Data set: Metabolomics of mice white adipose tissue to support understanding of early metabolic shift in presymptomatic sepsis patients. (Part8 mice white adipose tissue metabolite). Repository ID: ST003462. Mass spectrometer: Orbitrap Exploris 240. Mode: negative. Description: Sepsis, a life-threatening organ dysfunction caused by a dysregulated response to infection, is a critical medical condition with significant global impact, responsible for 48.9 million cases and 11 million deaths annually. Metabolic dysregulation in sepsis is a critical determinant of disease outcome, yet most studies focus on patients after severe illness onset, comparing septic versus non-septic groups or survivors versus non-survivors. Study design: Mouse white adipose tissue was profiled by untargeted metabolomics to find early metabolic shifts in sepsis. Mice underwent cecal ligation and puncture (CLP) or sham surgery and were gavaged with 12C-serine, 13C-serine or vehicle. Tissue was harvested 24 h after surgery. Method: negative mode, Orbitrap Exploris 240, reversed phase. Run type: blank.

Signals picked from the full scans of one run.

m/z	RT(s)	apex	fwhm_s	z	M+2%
212.921	464	3.9e4	22	-	-
538.826	464	3.5e4	36	-	-
265.148	464	3.1e4	10	-	-
102.934	465	7.1e4	21	-	-
523.774	465	6.1e4	18	-	-
610.810	465	5.7e4	68	-	-
330.899	465	3.3e4	34	-	-
209.929	465	2.5e4	8	-	-
416.207	466	8.9e4	3	-	-
228.897	466	3.1e4	12	-	-
505.801	466	2.9e4	19	-	-
562.804	466	2.6e4	5	-	-
211.911	466	2.5e4	5	-	-
174.926	467	6.0e4	4	-	-
624.754	467	5.2e4	71	-	-
114.949	467	5.0e4	18	-	-
260.917	467	4.9e4	33	-	-
171.947	467	4.4e4	14	-	-
83.931	467	4.0e4	17	-	-
87.925	467	3.6e4	16	-	-
357.922	467	3.2e4	11	-	-
222.841	467	3.0e4	10	-	-
136.892	467	2.8e4	15	-	-
408.842	467	2.8e4	12	-	-
385.163	467	2.8e4	7	-	-
217.859	467	2.8e4	6	-	-
219.951	467	9.6e4	30	-	-
325.907	467	4.2e4	58	-	-
327.164	467	4.0e4	6	-	-
126.905	467	4.0e4	6	-	-
346.863	467	3.7e4	39	-	-
678.797	467	3.2e4	41	-	-
679.706	467	3.0e4	3	-	-
445.832	467	2.9e4	9	-	-
231.939	467	2.8e4	5	-	-
612.806	467	2.5e4	5	-	-
554.720	468	7.5e4	85	-	-
403.849	468	3.6e4	25	-	-
131.944	468	3.5e4	30	-	-
147.939	468	3.2e4	41	-	-
